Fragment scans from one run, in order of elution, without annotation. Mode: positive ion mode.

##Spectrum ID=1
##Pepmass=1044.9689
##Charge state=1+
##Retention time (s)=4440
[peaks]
604.594   303 | 605.570   236 | 632.631   622 | 633.669   425 | 716.753   417 |
717.710   503 | 743.768   260 | 744.776   727 | 745.734   1000 | 1027.986   674

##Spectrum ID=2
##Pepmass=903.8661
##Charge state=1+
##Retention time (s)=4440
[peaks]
95.085   226 | 97.100   405 | 109.100   139 | 111.116   192 | 135.115   117 |
184.071   205 | 257.244   1000 | 265.249   181 | 603.525   408 | 604.529   820

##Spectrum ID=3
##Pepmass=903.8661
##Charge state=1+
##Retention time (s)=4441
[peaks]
551.622   83 | 565.636   78 | 604.622   357 | 619.619   87 | 621.762   93 |
647.694   1000 | 666.922   73 | 868.126   116 | 886.577   158 | 899.564   99

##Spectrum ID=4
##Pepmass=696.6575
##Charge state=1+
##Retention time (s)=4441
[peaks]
133.084   732 | 195.031   234 | 207.218   246 | 252.098   248 | 284.234   256 |
311.290   1000 | 368.379   268 | 399.286   237 | 424.484   253 | 505.080   247

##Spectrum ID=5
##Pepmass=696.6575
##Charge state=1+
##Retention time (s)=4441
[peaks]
291.283   252 | 311.376   382 | 615.866   337 | 625.733   201 | 655.118   279 |
668.891   187 | 679.251   1000 | 680.270   812 | 686.665   225 | 688.789   264

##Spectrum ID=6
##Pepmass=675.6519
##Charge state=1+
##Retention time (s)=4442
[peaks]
95.084   333 | 97.100   1000 | 98.103   209 | 109.100   252 | 111.115   513 |
112.119   97 | 121.100   105 | 123.115   108 | 125.131   131 | 675.656   372

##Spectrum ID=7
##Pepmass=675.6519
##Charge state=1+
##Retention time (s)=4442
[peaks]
197.157   180 | 276.040   171 | 289.243   302 | 307.355   281 | 375.343   307 |
391.441   698 | 392.454   1000 | 393.331   630 | 419.500   220 | 658.288   354

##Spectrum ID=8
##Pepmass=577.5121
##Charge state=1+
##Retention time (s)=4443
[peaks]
95.084   1000 | 97.100   430 | 109.100   688 | 111.116   167 | 121.100   380 |
123.115   295 | 135.115   335 | 149.130   171 | 265.249   165 | 577.510   358

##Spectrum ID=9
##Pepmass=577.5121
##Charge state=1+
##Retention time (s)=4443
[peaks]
149.154   104 | 163.139   72 | 239.215   443 | 247.243   256 | 265.238   1000 |
266.260   103 | 313.385   136 | 521.265   70 | 559.581   136 | 560.523   104

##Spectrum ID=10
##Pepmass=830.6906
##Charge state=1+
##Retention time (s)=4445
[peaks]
184.054   1000 | 519.584   94 | 586.802   285 | 654.243   131 | 695.750   131 |
786.770   542 | 792.763   698 | 794.998   535 | 798.073   134 | 812.792   536

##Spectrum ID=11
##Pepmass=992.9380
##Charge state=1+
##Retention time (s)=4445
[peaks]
95.084   431 | 577.512   275 | 578.514   771 | 579.518   595 | 606.544   327 |
691.645   372 | 692.652   762 | 693.657   1000 | 718.669   515 | 719.671   813

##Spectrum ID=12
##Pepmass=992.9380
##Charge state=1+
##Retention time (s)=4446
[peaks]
577.618   390 | 578.588   885 | 579.590   704 | 606.602   355 | 690.796   300 |
691.716   504 | 692.723   1000 | 693.727   946 | 718.717   624 | 719.720   787

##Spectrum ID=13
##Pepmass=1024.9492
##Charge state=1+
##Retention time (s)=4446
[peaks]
627.635   104 | 675.799   284 | 713.699   107 | 739.733   182 | 740.699   101 |
741.715   230 | 765.777   95 | 1006.263   92 | 1006.992   197 | 1007.955   1000

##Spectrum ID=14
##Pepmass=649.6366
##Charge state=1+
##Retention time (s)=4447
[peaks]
169.190   408 | 183.194   484 | 211.269   301 | 225.212   507 | 239.281   360 |
281.298   1000 | 337.381   415 | 375.436   479 | 593.760   318 | 631.442   881

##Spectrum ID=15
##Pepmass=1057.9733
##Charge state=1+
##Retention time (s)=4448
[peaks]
646.827   210 | 725.909   346 | 758.036   295 | 758.871   422 | 805.773   254 |
927.209   415 | 1039.913   648 | 1041.157   1000 | 1042.794   230 | 1049.891   441

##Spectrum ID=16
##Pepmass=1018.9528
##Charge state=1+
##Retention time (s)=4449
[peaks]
95.085   279 | 109.100   188 | 135.115   153 | 265.249   163 | 603.527   170 |
604.530   479 | 605.533   354 | 717.663   194 | 718.670   767 | 719.673   1000

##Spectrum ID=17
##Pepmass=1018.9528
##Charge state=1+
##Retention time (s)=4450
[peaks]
603.562   238 | 604.603   621 | 605.565   410 | 632.698   148 | 690.687   137 |
717.693   402 | 718.704   1000 | 719.700   951 | 1001.134   137 | 1002.015   219

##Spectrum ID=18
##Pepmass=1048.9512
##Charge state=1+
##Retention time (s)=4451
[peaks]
625.790   650 | 652.812   440 | 654.480   585 | 693.726   337 | 766.618   1000 |
768.911   455 | 793.033   322 | 1005.188   480 | 1029.729   319 | 1031.004   525

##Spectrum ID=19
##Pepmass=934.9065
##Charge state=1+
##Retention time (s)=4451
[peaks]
95.084   46 | 109.100   49 | 184.071   1000 | 185.074   103 | 524.965   33 |
606.550   43 | 636.604   45 | 662.603   56

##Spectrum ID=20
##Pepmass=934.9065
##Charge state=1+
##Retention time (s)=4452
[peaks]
625.468   189 | 636.653   320 | 654.648   198 | 839.436   242 | 850.297   171 |
875.767   388 | 877.842   318 | 893.044   331 | 917.812   1000 | 918.877   312

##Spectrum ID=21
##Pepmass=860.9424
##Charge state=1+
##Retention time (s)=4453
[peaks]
183.990   570 | 397.073   155 | 603.771   157 | 759.748   143 | 769.844   136 |
800.845   145 | 802.709   200 | 842.793   1000 | 843.816   773 | 844.779   195

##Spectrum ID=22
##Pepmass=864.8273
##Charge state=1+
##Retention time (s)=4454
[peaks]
352.356   282 | 551.644   322 | 552.603   295 | 565.686   294 | 591.749   568 |
679.486   1000 | 805.777   819 | 846.256   303 | 847.042   669 | 847.803   894

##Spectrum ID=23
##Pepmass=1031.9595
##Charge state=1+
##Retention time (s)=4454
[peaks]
95.084   508 | 97.100   296 | 109.100   343 | 123.116   265 | 632.559   258 |
704.652   432 | 718.670   323 | 731.683   339 | 732.683   1000 | 758.700   297

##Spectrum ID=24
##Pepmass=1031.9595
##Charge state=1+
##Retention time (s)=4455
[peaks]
617.655   299 | 618.695   387 | 631.758   397 | 632.618   390 | 703.791   275 |
704.710   578 | 718.810   548 | 731.768   495 | 732.752   1000 | 1015.002   547

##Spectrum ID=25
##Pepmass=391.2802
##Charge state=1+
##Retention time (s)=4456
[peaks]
113.098   287 | 148.973   927 | 166.992   170 | 260.996   234 | 279.141   1000 |
373.332   64 | 374.192   33

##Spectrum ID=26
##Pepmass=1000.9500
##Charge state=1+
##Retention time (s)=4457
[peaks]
591.623   66 | 617.676   75 | 645.614   105 | 673.741   231 | 701.752   599 |
715.675   129 | 727.819   230 | 941.169   181 | 982.935   126 | 984.059   1000

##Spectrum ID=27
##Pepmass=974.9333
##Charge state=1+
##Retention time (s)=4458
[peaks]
574.606   325 | 577.593   552 | 591.765   485 | 619.749   315 | 647.629   958 |
675.747   520 | 701.837   679 | 862.901   326 | 938.247   525 | 957.724   1000

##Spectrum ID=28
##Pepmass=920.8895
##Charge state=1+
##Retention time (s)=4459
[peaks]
538.554   70 | 647.988   68 | 649.685   58 | 668.345   91 | 737.661   68 |
861.805   144 | 902.425   134 | 903.053   156 | 903.825   121 | 920.885   1000

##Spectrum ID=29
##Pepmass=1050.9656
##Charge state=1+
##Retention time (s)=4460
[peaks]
601.868   354 | 628.519   334 | 656.672   246 | 684.787   368 | 880.563   254 |
1005.327   308 | 1015.429   443 | 1021.082   414 | 1033.173   1000 | 1034.214   520

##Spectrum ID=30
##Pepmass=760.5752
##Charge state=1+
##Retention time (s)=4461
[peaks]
183.993   1000 | 547.371   48 | 619.663   59 | 702.422   36 | 742.718   70 |
743.811   50

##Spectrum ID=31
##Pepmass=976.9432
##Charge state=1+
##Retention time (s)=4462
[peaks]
564.621   89 | 593.664   133 | 648.738   101 | 649.793   148 | 676.862   86 |
677.855   294 | 702.688   290 | 703.787   448 | 959.154   112 | 959.998   1000

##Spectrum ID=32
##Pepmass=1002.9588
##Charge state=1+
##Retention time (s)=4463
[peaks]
425.981   121 | 589.655   79 | 674.824   89 | 701.852   135 | 702.765   111 |
703.786   107 | 719.653   81 | 967.987   111 | 984.909   147 | 986.047   1000

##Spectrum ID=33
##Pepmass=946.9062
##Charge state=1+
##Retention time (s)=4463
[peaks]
406.431   465 | 492.377   375 | 662.534   465 | 690.539   341 | 834.029   437 |
852.056   383 | 917.046   437 | 928.088   549 | 928.850   1000 | 930.139   642

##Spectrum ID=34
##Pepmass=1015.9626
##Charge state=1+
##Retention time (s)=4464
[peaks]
425.118   394 | 603.653   771 | 604.700   612 | 632.835   566 | 687.636   492 |
715.518   815 | 716.754   1000 | 997.037   764 | 997.865   511 | 999.011   468

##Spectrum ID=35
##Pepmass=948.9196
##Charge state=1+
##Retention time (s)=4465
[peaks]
277.252   538 | 546.396   567 | 583.403   778 | 683.679   601 | 888.853   535 |
901.990   472 | 914.341   550 | 921.338   444 | 928.417   480 | 930.905   1000

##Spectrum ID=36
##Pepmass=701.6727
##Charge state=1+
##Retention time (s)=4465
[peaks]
95.085   267 | 97.100   1000 | 109.100   207 | 111.116   537 | 121.100   88 |
123.115   115 | 125.131   126 | 135.115   97 | 149.131   54 | 701.673   83

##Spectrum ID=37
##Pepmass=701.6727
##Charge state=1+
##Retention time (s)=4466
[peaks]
207.164   96 | 247.265   111 | 289.344   251 | 307.305   473 | 373.425   506 |
377.344   101 | 391.389   1000 | 433.452   105 | 683.519   302 | 701.674   773

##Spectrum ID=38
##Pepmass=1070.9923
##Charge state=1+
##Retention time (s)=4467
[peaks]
659.729   327 | 661.824   124 | 687.852   379 | 689.778   265 | 743.901   180 |
771.732   779 | 797.856   205 | 799.698   175 | 1036.259   213 | 1054.036   1000

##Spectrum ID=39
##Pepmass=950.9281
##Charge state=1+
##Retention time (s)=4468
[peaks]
566.755   154 | 649.659   153 | 650.752   203 | 651.833   258 | 663.806   138 |
676.674   419 | 677.778   1000 | 691.708   209 | 933.198   249 | 933.970   781

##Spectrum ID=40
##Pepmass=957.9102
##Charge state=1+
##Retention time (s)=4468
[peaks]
95.084   410 | 97.100   1000 | 109.100   431 | 111.115   637 | 121.100   187 |
123.115   226 | 135.115   269 | 149.131   187 | 257.244   530 | 285.275   223

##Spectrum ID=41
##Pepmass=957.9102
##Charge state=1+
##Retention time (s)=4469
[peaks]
563.571   227 | 589.713   58 | 591.724   93 | 605.554   78 | 647.779   238 |
673.741   152 | 675.708   461 | 689.757   82 | 701.722   1000 | 715.806   56

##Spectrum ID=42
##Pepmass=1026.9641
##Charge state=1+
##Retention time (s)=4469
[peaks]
390.172   67 | 673.807   156 | 678.786   85 | 679.894   63 | 727.868   164 |
741.767   96 | 769.892   60 | 992.049   67 | 1008.474   124 | 1009.925   1000

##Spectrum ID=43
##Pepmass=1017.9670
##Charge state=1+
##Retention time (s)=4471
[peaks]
603.729   286 | 604.655   611 | 605.744   286 | 606.578   446 | 690.739   425 |
717.766   554 | 718.819   1000 | 744.724   235 | 1000.463   542 | 1001.156   523

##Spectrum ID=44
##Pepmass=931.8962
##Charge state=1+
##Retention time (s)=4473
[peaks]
537.595   50 | 563.578   547 | 604.677   69 | 619.781   56 | 632.694   91 |
647.672   203 | 649.695   204 | 663.729   133 | 675.745   1000 | 703.838   69

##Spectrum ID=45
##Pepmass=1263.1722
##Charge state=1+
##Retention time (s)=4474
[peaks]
804.721   136 | 863.222   170 | 892.635   116 | 1151.260   112 | 1178.061   115 |
1193.193   224 | 1204.408   122 | 1218.439   222 | 1246.168   366 | 1247.196   1000

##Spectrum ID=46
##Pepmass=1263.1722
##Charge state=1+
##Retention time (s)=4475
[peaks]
543.546   186 | 701.875   191 | 985.646   232 | 1151.267   194 | 1205.609   413 |
1220.514   198 | 1230.171   238 | 1244.496   401 | 1245.316   1000 | 1246.339   768

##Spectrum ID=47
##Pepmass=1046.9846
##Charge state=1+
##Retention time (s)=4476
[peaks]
578.706   232 | 632.678   567 | 633.666   692 | 661.662   225 | 718.764   603 |
719.888   860 | 746.849   519 | 747.886   1000 | 773.856   305 | 1030.140   368

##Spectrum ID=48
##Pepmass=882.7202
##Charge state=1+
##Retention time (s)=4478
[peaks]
184.076   1000 | 599.637   253 | 600.580   187 | 625.571   78 | 738.137   73 |
825.073   82 | 853.802   69 | 864.464   327 | 865.171   185 | 873.982   86

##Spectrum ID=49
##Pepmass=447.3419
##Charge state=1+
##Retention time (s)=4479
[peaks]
141.099   639 | 148.948   74 | 289.087   1000 | 307.190   184 | 387.349   48 |
388.313   53 | 401.390   36 | 405.322   49 | 429.225   264 | 430.457   68

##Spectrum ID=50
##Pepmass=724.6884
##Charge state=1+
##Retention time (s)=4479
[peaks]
93.069   115 | 95.085   171 | 107.084   93 | 119.084   193 | 129.053   207 |
133.100   104 | 203.178   188 | 266.280   267 | 361.269   1000 | 364.257   316

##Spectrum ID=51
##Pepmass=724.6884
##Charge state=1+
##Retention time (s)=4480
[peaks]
361.359   332 | 364.297   1000 | 583.671   148 | 628.827   148 | 664.718   252 |
666.524   160 | 681.634   155 | 695.174   125 | 706.579   456 | 707.538   170

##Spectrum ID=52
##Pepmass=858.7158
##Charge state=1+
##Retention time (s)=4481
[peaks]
184.002   1000 | 185.058   184 | 186.153   34 | 519.868   31 | 717.741   31 |
840.736   72 | 841.654   86

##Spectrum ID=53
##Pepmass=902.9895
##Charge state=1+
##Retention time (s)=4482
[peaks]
95.084   138 | 109.100   96 | 121.100   105 | 123.115   51 | 135.115   78 |
149.131   66 | 184.071   556 | 265.250   164 | 603.526   1000 | 605.535   51

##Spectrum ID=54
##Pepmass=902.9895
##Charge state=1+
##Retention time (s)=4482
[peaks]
575.542   58 | 601.625   80 | 603.592   1000 | 605.578   38 | 629.635   39 |
804.254   42 | 843.686   103 | 867.970   41 | 885.031   151 | 885.984   333

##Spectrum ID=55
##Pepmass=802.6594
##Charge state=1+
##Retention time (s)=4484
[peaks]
183.996   1000 | 185.020   33 | 690.972   32 | 767.397   45 | 784.849   89

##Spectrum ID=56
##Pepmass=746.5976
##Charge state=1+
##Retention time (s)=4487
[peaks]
184.052   1000 | 547.370   85 | 605.627   104 | 727.875   31 | 728.779   52 |
729.642   56

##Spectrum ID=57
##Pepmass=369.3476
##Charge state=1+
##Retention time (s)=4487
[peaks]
109.100   73 | 135.115   108 | 147.115   139 | 149.131   58 | 161.131   131 |
175.146   67 | 215.177   58 | 259.239   62 | 327.074   125 | 369.347   1000

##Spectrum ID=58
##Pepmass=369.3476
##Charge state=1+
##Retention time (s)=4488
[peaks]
147.035   489 | 161.057   645 | 203.103   609 | 233.179   720 | 243.143   1000 |
257.174   649 | 259.226   501 | 287.207   665 | 327.096   613 | 351.162   654

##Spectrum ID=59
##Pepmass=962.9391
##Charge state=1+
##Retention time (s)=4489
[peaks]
577.726   723 | 578.666   459 | 664.021   497 | 664.807   1000 | 689.691   507 |
690.725   558 | 878.761   838 | 922.139   442 | 945.748   574 | 946.989   722

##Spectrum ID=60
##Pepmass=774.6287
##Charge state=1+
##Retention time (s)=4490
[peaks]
183.995   1000 | 731.557   45 | 739.100   49 | 756.751   48 | 757.729   36

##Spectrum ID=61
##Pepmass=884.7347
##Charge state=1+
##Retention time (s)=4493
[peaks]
184.006   1000 | 592.525   94 | 599.718   67 | 625.883   70 | 628.654   99 |
772.875   61 | 849.640   68 | 866.126   110 | 866.885   181 | 867.854   97

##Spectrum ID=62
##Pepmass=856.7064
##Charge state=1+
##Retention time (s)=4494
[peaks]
184.002   1000 | 592.513   31 | 838.960   37

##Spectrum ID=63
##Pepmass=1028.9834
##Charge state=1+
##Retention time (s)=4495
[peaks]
645.799   423 | 673.690   412 | 701.758   231 | 729.804   720 | 968.714   264 |
982.913   402 | 993.051   210 | 1010.492   438 | 1012.092   1000 | 1019.562   302

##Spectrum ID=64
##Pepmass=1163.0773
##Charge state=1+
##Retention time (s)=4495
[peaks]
369.181   373 | 647.057   352 | 796.635   320 | 1043.250   260 | 1134.343   355 |
1139.238   354 | 1144.942   562 | 1146.321   372 | 1153.867   1000 | 1161.251   244

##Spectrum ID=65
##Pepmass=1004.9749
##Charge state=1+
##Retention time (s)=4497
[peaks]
648.717   152 | 676.722   118 | 677.854   178 | 704.740   220 | 705.741   234 |
730.683   145 | 731.847   278 | 970.129   142 | 987.037   161 | 988.019   1000

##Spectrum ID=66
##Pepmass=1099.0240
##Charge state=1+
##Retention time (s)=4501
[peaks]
331.113   262 | 388.209   212 | 426.053   524 | 549.540   194 | 685.802   192 |
687.768   1000 | 690.012   334 | 799.930   840 | 1080.834   634 | 1081.919   732

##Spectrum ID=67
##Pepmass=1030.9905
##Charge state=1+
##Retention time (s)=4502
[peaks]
426.073   145 | 619.674   118 | 676.808   132 | 731.759   204 | 757.871   105 |
817.620   117 | 997.533   114 | 1013.115   357 | 1013.976   1000 | 1014.748   87

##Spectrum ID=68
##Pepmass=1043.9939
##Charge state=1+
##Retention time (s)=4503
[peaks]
379.055   252 | 425.037   300 | 519.363   229 | 596.516   222 | 624.161   242 |
873.879   269 | 929.843   260 | 984.814   296 | 1009.144   348 | 1025.740   1000

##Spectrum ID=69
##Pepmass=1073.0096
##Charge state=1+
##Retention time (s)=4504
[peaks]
330.976   152 | 390.140   229 | 632.862   142 | 661.761   344 | 687.841   162 |
689.826   226 | 717.849   276 | 773.903   1000 | 1042.377   196 | 1056.170   492

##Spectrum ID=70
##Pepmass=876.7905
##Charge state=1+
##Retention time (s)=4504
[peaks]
95.084   628 | 97.100   303 | 109.100   435 | 121.100   335 | 123.115   234 |
135.115   301 | 184.071   1000 | 265.249   315 | 577.511   720 | 603.527   205

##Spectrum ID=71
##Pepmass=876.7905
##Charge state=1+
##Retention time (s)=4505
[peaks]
577.547   1000 | 578.455   32 | 579.631   50 | 603.647   410 | 605.584   65 |
817.701   125 | 840.806   34 | 858.745   64 | 859.898   207

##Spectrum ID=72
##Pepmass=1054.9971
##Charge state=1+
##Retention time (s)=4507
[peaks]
391.960   295 | 724.710   243 | 814.531   244 | 872.666   231 | 942.751   221 |
976.883   277 | 1009.216   458 | 1018.824   380 | 1037.057   1000 | 1038.208   315

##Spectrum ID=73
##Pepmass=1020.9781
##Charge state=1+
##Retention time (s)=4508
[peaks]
95.084   128 | 97.100   89 | 109.100   101 | 111.116   49 | 123.115   68 |
137.131   39 | 267.265   36 | 663.620   1000 | 719.682   382

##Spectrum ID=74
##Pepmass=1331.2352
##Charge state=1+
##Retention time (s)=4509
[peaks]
381.439   83 | 531.567   112 | 682.826   78 | 803.866   82 | 1022.997   140 |
1270.048   84 | 1272.769   61 | 1294.378   67 | 1314.700   279 | 1315.386   1000

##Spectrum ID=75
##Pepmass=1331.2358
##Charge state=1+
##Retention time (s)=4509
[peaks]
451.447   213 | 724.862   236 | 891.161   210 | 1161.983   294 | 1248.922   298 |
1269.233   223 | 1286.475   247 | 1311.956   319 | 1313.664   1000 | 1314.303   539

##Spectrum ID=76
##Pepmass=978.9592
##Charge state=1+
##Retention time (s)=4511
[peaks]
564.441   370 | 574.614   482 | 579.798   352 | 677.857   353 | 678.930   400 |
679.804   553 | 705.870   689 | 960.263   473 | 961.076   746 | 962.088   1000

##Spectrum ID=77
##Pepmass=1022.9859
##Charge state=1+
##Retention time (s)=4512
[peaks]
95.085   202 | 97.100   122 | 109.100   150 | 123.115   97 | 663.620   279 |
664.624   1000 | 665.626   966 | 719.680   69 | 720.685   323 | 721.688   405

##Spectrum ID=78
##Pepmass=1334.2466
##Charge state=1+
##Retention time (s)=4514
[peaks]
712.527   294 | 894.293   250 | 970.042   518 | 1026.989   367 | 1274.082   455 |
1278.656   342 | 1286.336   415 | 1315.609   343 | 1316.634   1000 | 1317.459   805

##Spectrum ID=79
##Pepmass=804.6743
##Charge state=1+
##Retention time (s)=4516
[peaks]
184.025   1000 | 591.572   57 | 744.824   49 | 773.020   47 | 774.843   39 |
786.503   75 | 787.590   77 | 796.366   32

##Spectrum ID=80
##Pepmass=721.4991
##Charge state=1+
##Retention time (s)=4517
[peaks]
184.013   1000 | 184.990   92 | 537.554   71 | 594.632   50 | 595.420   125 |
661.581   97 | 693.816   54 | 702.586   42 | 703.641   271 | 704.479   40

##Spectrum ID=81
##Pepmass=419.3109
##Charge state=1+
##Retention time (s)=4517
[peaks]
95.085   99 | 109.100   97 | 111.115   37 | 135.079   226 | 149.021   1000 |
182.087   35 | 361.011   35 | 379.181   50 | 401.341   38 | 419.314   210

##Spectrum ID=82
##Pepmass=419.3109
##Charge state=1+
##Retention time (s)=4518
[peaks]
127.023   545 | 148.970   128 | 274.272   101 | 275.100   1000 | 293.140   410 |
359.200   50 | 361.211   47 | 384.267   35 | 401.300   259 | 402.354   110

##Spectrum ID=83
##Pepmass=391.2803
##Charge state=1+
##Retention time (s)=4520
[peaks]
113.080   252 | 148.989   717 | 166.939   196 | 261.010   244 | 279.090   1000 |
373.254   63

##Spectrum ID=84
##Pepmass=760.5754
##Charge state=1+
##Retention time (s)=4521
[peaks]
184.017   1000 | 281.045   38 | 505.166   33 | 547.402   31 | 619.697   59 |
702.650   62 | 742.507   81 | 743.725   106

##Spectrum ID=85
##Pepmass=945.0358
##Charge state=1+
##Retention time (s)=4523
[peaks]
307.197   91 | 575.676   98 | 798.627   87 | 884.761   128 | 908.560   211 |
910.340   80 | 912.578   91 | 913.400   85 | 926.747   179 | 928.024   1000

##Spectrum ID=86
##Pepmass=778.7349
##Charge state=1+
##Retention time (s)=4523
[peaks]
109.128   37 | 144.816   42 | 184.071   1000 | 185.074   273 | 186.076   128 |
253.195   52 | 424.934   36 | 684.765   46 | 737.106   41 | 741.152   43

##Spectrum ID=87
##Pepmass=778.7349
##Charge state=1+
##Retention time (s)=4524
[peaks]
557.375   180 | 654.833   185 | 718.885   269 | 735.823   362 | 742.370   187 |
747.998   341 | 750.939   185 | 752.901   407 | 753.900   236 | 761.122   1000

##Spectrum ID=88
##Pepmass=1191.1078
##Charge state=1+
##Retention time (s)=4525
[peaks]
700.343   116 | 889.930   1000 | 917.972   579 | 1023.612   167 | 1133.268   247 |
1134.813   164 | 1138.481   134 | 1163.700   116 | 1172.666   261 | 1180.878   125

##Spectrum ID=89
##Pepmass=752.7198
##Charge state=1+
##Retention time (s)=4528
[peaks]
361.417   140 | 364.335   313 | 389.451   144 | 392.342   1000 | 611.714   125 |
623.594   96 | 694.064   98 | 733.976   122 | 734.711   364 | 735.571   637

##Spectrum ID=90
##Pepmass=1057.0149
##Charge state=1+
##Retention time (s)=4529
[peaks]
718.070   498 | 802.882   397 | 884.940   688 | 980.817   513 | 1013.120   651 |
1019.509   495 | 1023.180   622 | 1038.824   1000 | 1039.824   469 | 1041.227   745

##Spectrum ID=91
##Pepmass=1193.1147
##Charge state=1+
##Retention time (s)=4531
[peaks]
889.793   338 | 891.035   814 | 891.886   1000 | 918.973   355 | 920.134   399 |
1133.163   447 | 1137.320   148 | 1161.236   183 | 1171.322   119 | 1174.942   590

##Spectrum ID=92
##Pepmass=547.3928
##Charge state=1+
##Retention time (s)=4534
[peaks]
193.084   43 | 305.125   1000 | 323.140   230 | 417.419   54 | 435.239   605 |
487.415   60 | 489.318   71 | 529.575   275 | 530.440   562 | 539.146   39

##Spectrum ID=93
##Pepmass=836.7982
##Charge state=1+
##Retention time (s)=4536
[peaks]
392.478   179 | 549.624   179 | 563.603   163 | 776.833   201 | 777.669   1000 |
778.926   155 | 818.469   345 | 819.591   271 | 820.742   187 | 828.035   157

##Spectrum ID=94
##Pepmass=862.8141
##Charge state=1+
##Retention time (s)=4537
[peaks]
549.750   229 | 563.595   382 | 577.518   466 | 655.542   219 | 802.570   341 |
803.781   501 | 804.614   237 | 844.570   1000 | 845.799   457 | 846.783   236

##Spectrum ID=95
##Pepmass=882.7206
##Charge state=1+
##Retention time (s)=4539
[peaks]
183.991   1000 | 599.447   156 | 600.585   66 | 614.455   110 | 616.536   77 |
626.756   86 | 699.631   50 | 822.533   110 | 823.798   76 | 864.870   136

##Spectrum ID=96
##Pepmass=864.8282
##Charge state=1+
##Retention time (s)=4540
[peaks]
579.812   199 | 609.619   185 | 679.445   402 | 708.714   237 | 804.098   195 |
804.755   355 | 805.804   911 | 846.751   1000 | 847.739   700 | 856.131   212

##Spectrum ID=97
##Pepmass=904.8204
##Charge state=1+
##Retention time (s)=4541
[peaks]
577.601   341 | 603.578   270 | 604.829   167 | 605.689   814 | 631.650   227 |
721.841   88 | 845.703   1000 | 846.757   114 | 887.873   326 | 896.256   95

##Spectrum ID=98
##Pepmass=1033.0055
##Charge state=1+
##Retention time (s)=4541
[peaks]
179.201   65 | 184.071   1000 | 207.968   81 | 306.005   66 | 384.104   65 |
390.029   83 | 393.923   73 | 807.497   75 | 951.646   67 | 1011.278   80

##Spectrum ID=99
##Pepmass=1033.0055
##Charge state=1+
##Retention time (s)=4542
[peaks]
649.714   351 | 759.918   285 | 761.910   321 | 930.410   398 | 960.938   265 |
972.870   497 | 997.698   309 | 999.871   503 | 1015.071   847 | 1016.067   1000

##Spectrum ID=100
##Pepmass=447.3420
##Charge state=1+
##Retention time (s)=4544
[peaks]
141.073   589 | 289.056   1000 | 307.179   208 | 387.232   33 | 429.410   116

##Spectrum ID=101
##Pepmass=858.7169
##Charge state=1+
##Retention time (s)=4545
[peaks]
184.007   1000 | 185.017   104 | 186.025   31 | 840.245   39 | 840.948   92 |
841.822   64

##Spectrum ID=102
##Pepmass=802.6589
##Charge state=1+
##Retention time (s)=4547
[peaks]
184.021   1000 | 784.689   52

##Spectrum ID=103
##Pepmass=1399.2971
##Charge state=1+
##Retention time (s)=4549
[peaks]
478.330   229 | 503.472   208 | 551.599   153 | 983.907   146 | 1175.302   154 |
1261.941   132 | 1341.625   182 | 1382.139   417 | 1383.433   1000 | 1384.436   136

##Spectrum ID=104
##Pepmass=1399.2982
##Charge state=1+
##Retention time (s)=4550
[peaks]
653.750   298 | 852.217   272 | 891.978   273 | 947.143   257 | 1287.302   265 |
1312.324   257 | 1333.265   267 | 1366.887   279 | 1381.470   606 | 1382.365   1000

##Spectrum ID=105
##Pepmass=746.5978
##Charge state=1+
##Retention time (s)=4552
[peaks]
183.996   1000 | 547.409   75 | 605.672   254 | 727.865   37 | 728.729   34 |
729.725   59

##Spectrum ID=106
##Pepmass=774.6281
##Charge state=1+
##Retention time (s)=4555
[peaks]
184.008   1000 | 185.067   32 | 715.681   37 | 731.502   76 | 756.681   42

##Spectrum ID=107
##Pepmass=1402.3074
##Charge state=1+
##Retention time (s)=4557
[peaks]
405.746   303 | 546.526   351 | 587.757   303 | 813.019   288 | 1174.068   370 |
1234.738   285 | 1342.310   325 | 1345.430   273 | 1383.699   791 | 1385.522   1000

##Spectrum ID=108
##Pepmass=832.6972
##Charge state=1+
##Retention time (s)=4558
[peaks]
184.080   1000 | 185.195   302 | 186.135   109 | 355.182   58 | 773.699   81 |
789.726   67 | 810.736   66 | 814.813   152 | 815.660   118 | 823.650   60

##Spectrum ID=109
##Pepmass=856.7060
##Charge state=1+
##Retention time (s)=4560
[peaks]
183.999   1000

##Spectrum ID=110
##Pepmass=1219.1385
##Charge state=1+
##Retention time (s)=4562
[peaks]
473.351   112 | 918.018   1000 | 995.305   150 | 1079.086   134 | 1125.095   141 |
1132.907   164 | 1161.628   170 | 1176.184   171 | 1201.109   762 | 1202.156   122

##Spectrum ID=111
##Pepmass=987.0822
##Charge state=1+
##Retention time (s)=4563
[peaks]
390.224   96 | 603.601   334 | 687.746   964 | 926.823   100 | 927.537   125 |
928.362   108 | 941.272   87 | 953.987   85 | 968.771   202 | 970.039   1000

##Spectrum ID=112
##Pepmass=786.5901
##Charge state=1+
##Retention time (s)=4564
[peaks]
183.988   1000 | 726.673   36 | 742.212   41 | 750.554   41 | 768.807   170 |
769.730   70

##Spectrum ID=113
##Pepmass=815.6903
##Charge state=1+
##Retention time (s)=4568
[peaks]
184.031   1000 | 379.097   56 | 714.651   72 | 755.221   66 | 773.741   69 |
777.795   73 | 788.864   87 | 791.238   133 | 797.759   695 | 798.755   92

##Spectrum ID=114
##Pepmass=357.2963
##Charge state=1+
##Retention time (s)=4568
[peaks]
95.085   61 | 115.038   1000 | 121.100   65 | 207.965   69 | 272.911   65 |
286.889   84 | 287.003   242 | 314.921   85 | 332.934   105 | 339.266   68

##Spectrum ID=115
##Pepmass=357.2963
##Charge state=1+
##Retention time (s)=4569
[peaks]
115.036   450 | 133.035   196 | 227.172   239 | 245.151   1000 | 269.108   90 |
297.183   169 | 313.198   95 | 321.372   81 | 339.192   649 | 340.179   302

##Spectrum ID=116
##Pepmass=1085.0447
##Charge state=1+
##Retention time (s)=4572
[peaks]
391.132   354 | 449.532   443 | 831.891   502 | 832.685   556 | 931.681   295 |
1001.563   345 | 1030.077   863 | 1036.253   885 | 1041.146   349 | 1066.994   1000

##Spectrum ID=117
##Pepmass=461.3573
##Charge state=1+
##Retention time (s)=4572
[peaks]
95.085   139 | 97.099   81 | 109.100   134 | 123.116   86 | 135.079   121 |
137.998   111 | 149.021   643 | 222.974   1000 | 223.975   342 | 224.975   295

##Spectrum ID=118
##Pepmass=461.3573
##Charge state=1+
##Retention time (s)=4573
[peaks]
141.176   325 | 155.202   260 | 289.193   386 | 303.187   751 | 321.328   341 |
401.177   678 | 403.206   530 | 405.366   291 | 443.296   1000 | 444.333   562

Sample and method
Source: Homo sapiens
Acquired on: LTQ Orbitrap Velos
Sample: material: cultured lung cells, lipid extract; extract: MPLEx chloroform/methanol, organic phase (lipids); time: 48 h; strain: Calu-3; method: lipidomics LC-MS/MS, positive mode, C18 column, LTQ Orbitrap Velos; treatment: mock infection
Project: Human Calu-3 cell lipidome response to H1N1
